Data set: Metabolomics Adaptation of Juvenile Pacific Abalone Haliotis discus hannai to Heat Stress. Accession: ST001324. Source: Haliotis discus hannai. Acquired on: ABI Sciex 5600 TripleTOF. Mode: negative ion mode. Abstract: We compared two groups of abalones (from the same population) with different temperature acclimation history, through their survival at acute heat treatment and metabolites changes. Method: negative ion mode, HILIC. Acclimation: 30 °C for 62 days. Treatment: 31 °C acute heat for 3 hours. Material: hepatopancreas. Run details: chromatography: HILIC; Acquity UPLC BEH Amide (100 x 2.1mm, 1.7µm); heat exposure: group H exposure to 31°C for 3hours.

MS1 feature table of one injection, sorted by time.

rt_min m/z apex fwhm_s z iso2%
6.27 300.053 3.3e3 7 - -
6.27 382.152 1.9e3 5 - -
6.27 260.126 1.8e3 10 - -
6.27 252.114 1.6e3 5 - -
6.27 594.091 1.4e3 3 - -
6.27 464.209 1.4e3 6 - -
6.28 567.281 6.3e3 4 - -
6.28 516.180 2.8e3 3 - -
6.28 272.058 2.0e3 6 - -
6.28 579.280 1.7e3 4 - -
6.29 114.025 9.8e3 3 - -
6.29 88.044 9.3e3 3 - -
6.29 156.037 6.3e3 3 - -
6.29 115.009 4.5e3 3 - -
6.29 251.014 4.1e3 5 - -
6.29 349.058 2.7e3 4 - -
6.29 582.219 2.6e3 4 - -
6.29 346.141 2.2e3 4 - -
6.29 743.231 2.1e3 6 - -
6.29 490.192 2.0e3 4 - -
6.29 529.185 1.8e3 6 - -
6.29 112.045 1.8e3 3 - -
6.29 278.995 1.5e3 4 - -
6.31 448.134 8.2e3 4 - -
6.31 175.033 7.5e3 5 - -
6.31 148.057 5.8e3 3 - -
6.31 331.060 5.4e3 6 - -
6.31 244.025 4.2e3 4 - -
6.31 275.102 4.0e3 4 - -
6.31 367.122 3.8e3 4 1 -
6.31 353.044 2.8e3 4 - -
6.31 245.039 1.9e3 5 - -
6.31 649.207 1.8e3 4 1 -
6.31 85.033 1.7e3 6 - -
6.31 621.291 1.6e3 3 - -
6.31 661.262 1.4e3 3 - -
6.31 411.134 1.3e3 6 - -
6.32 168.035 1.4e4 4 1 -
6.32 337.078 7.9e3 4 1 -
6.32 333.062 6.2e3 4 - -
6.32 598.410 4.0e3 5 1 -
6.32 569.213 3.9e3 3 1 -
6.32 359.060 3.6e3 5 1 -
6.32 225.071 3.6e3 3 - -
6.32 228.048 3.4e3 4 - -
6.32 183.979 3.0e3 3 - -
6.32 600.258 2.9e3 4 1 -
6.32 645.225 2.3e3 3 1 -
6.32 259.057 2.2e3 3 - -
6.32 319.042 2.0e3 4 - -
6.32 690.319 1.9e3 3 - -
6.32 273.158 1.8e3 37 - -
6.32 528.106 1.7e3 3 - -
6.32 435.066 1.6e3 5 - -
6.32 510.255 1.6e3 5 - -
6.32 705.291 1.6e3 4 - -
6.32 325.200 1.6e3 5 - -
6.32 506.113 1.6e3 4 - -
6.32 542.199 1.4e3 8 - -
6.32 544.077 1.3e3 4 - -
6.32 559.217 1.3e3 6 - -
6.33 784.192 1.1e4 3 1 9
6.33 613.314 7.5e3 3 1 -
6.33 332.109 5.6e3 5 - -
6.33 273.038 4.6e3 4 - -
6.33 380.078 3.9e3 4 - -
6.33 230.077 3.3e3 6 - -
6.33 460.118 3.2e3 7 1 18
6.33 325.093 2.5e3 17 - -
6.33 634.290 2.2e3 3 - -
6.33 311.182 1.8e3 5 - -
6.33 245.981 1.6e3 4 - -
6.33 562.120 1.6e3 3 1 -
6.33 806.172 1.4e3 3 - -
6.33 403.148 1.3e3 6 - -
6.33 334.167 1.3e3 45 - -
6.34 288.134 1.4e4 3 1 3
6.34 261.085 1.2e4 3 - -
6.34 321.091 4.4e3 3 1 -
6.34 465.193 4.4e3 3 - -
6.34 506.219 3.4e3 5 - -
6.34 122.981 2.1e3 27 - -
6.34 577.266 2.0e3 4 - -
6.34 246.111 1.9e3 3 - -
6.34 342.219 1.7e3 31 - -
6.34 693.316 1.7e3 3 - -
6.34 255.027 1.6e3 3 - -
6.35 624.176 5.6e3 3 - -
6.35 173.064 3.5e3 4 - -
6.36 565.263 3.4e3 4 1 -
6.36 764.361 1.4e3 4 1 -
6.38 396.171 1.9e3 4 - -
6.38 583.156 1.7e3 2 - -
6.38 831.366 1.4e3 4 1 -
6.39 434.198 2.8e3 4 - -
6.39 191.029 2.5e3 5 - -
6.39 337.056 2.4e3 2 - -
6.39 474.168 2.2e3 3 1 -
6.39 454.051 1.8e3 3 - -
6.40 88.044 5.9e3 4 - -
